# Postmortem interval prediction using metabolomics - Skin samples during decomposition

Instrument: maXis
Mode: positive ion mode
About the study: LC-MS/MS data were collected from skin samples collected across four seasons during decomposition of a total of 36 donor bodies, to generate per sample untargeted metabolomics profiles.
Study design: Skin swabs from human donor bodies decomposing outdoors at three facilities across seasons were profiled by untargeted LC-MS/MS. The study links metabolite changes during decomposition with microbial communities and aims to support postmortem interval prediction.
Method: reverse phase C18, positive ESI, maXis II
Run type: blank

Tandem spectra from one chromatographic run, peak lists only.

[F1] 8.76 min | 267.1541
Peak m/z|Height (%)
233.0033|100
245.0485|98
127.0774|85
83.0826|81
249.1285|72
151.1332|32
251.1690|32

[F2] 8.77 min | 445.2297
Peak m/z|Height (%)
445.2360|100
443.3053|32
443.3409|28
165.0974|23
233.0785|23
389.1738|21
180.0739|16
443.2268|15
201.0694|13
443.3790|12
301.2112|11
167.0411|11
132.1015|11
333.0854|10

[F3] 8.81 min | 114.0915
Peak m/z|Height (%)
114.0919|100
114.0344|17
114.1930|4
114.3939|3

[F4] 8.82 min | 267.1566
Peak m/z|Height (%)
249.1526|100
234.0248|54
249.1916|47
250.1746|41
162.1441|37
251.1948|37
233.0771|32
250.0192|31
233.1511|29

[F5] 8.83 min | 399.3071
Peak m/z|Height (%)
399.3041|100
337.0782|15
294.1388|11
393.2088|11
340.1197|11
383.2237|8
339.1956|6
380.1844|6
397.3405|4

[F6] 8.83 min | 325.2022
Peak m/z|Height (%)
323.1109|100
99.0824|73
323.1481|71
267.1201|68
251.8913|66
191.0341|64
256.0730|54
223.1660|49
265.1303|24

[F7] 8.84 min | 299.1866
Peak m/z|Height (%)
256.2667|100
279.2238|65
207.1761|62
282.0727|60
280.1851|39
132.9399|35
135.1010|34

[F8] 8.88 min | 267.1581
Peak m/z|Height (%)
267.1557|100
265.1383|9
249.2295|8
265.1113|8
189.1314|8
233.1129|6
117.0961|6
208.1859|6
251.2049|5

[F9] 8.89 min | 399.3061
Peak m/z|Height (%)
399.3087|100
233.0706|12
291.2683|11
397.2829|11
211.0874|10
244.8318|9
217.0874|8
337.0937|8
397.2432|7
105.0367|7

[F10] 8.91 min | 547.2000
Peak m/z|Height (%)
337.0951|100
338.1106|21
233.0842|13
337.0410|9
272.2190|8
101.0659|7
233.0612|6
356.1245|6
234.0126|6
339.0999|6
251.2415|5
357.2161|5
253.1736|5
234.1487|5

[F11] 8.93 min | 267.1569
Peak m/z|Height (%)
98.1045|100
220.1652|80
248.2176|78
249.1611|71
135.1140|60
229.0742|60
250.1696|55

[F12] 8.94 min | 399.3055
Peak m/z|Height (%)
233.0725|100
123.1157|95
337.0743|70
99.0820|68
209.9177|68
339.3436|64
168.9769|61
297.2798|57
381.1318|51
285.2239|47
385.0531|45
310.3058|36
327.1810|36
173.0673|29

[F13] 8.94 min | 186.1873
Peak m/z|Height (%)
186.1855|100
95.0840|18
169.0793|14

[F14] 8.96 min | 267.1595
Peak m/z|Height (%)
267.1562|100
163.1061|17

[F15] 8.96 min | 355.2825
Peak m/z|Height (%)
355.2792|100
241.0879|18
261.2119|16
353.1404|14
175.1334|12
335.2078|11
279.2205|7
266.1240|6

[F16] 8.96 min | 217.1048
Peak m/z|Height (%)
217.1029|100
171.0353|16

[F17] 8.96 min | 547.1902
Peak m/z|Height (%)
337.1019|100
338.1010|22
337.0403|16
233.0744|14
171.1407|13
291.2336|12
313.1859|12
261.1105|10
339.1091|10
253.0922|10
233.0921|9
545.3435|8
281.0767|7
422.1607|7

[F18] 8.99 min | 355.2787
Peak m/z|Height (%)
355.2827|100
181.1588|17
281.2390|12
353.3676|11
279.2300|9
313.2435|8

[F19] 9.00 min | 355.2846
Peak m/z|Height (%)
353.2664|100
295.0862|44
123.1085|41
163.1474|39
256.9635|38
146.0511|30
338.9884|29
279.2272|28
222.0414|27

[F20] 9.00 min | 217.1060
Peak m/z|Height (%)
217.1031|100
158.1598|18
198.1317|8

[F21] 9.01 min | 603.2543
Peak m/z|Height (%)
365.1332|100
366.1418|27
117.0948|22
261.1044|20
291.0996|15
293.1918|13
175.1346|11
163.0749|9
263.1469|9
99.0710|8
159.1262|8
243.0953|8
286.2089|8
237.2081|7

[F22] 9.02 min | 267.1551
Peak m/z|Height (%)
267.1539|100
159.1204|15
99.0653|13
262.7784|12
99.0529|12
127.0729|11
250.1367|10
149.1367|10
249.1281|9
238.0006|9
251.1930|9
170.1932|8
249.1606|8
263.2607|8

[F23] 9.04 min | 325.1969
Peak m/z|Height (%)
323.1846|100
204.1525|89
223.1542|88
171.1165|82
107.0898|77
135.1246|77
157.1300|75
235.1644|71
307.2246|68
163.1186|58
228.1005|58
323.1541|55
233.9081|50
323.2087|50

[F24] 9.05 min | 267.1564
Peak m/z|Height (%)
137.1315|100
211.1242|86
249.2136|81
107.9565|74
265.1410|68
165.1235|47
233.0786|21

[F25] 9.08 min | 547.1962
Peak m/z|Height (%)
337.1058|100
233.0776|23
233.0463|18
338.1012|17
307.1534|9
305.1427|9
339.0957|6
545.3616|5
149.0272|4
531.2676|4
237.1109|4
512.9012|3
349.2480|3
383.9843|3

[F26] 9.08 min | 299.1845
Peak m/z|Height (%)
299.1826|100
279.1958|18
239.1315|18
256.2590|17
283.1405|16
213.0017|15
258.8488|14
279.2432|14

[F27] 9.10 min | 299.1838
Peak m/z|Height (%)
283.1873|100
253.2124|93
283.1725|91
261.2253|74
172.1775|41

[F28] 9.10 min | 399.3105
Peak m/z|Height (%)
337.1029|100
334.0875|87
216.9462|84
397.2925|81
293.2080|71
383.3444|71
261.1120|68
339.1151|57
397.1190|51
234.0703|48
340.1083|43

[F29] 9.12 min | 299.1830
Peak m/z|Height (%)
279.2352|100
279.1980|95
281.1728|85
242.2507|76
123.1210|70
202.1236|61
237.1695|61
183.0509|55
296.2596|44
281.7371|17

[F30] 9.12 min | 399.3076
Peak m/z|Height (%)
399.3104|100
338.1092|16
397.3820|12
262.1079|12
249.0124|11
265.2574|8
233.0966|7
337.1199|7
397.2584|7
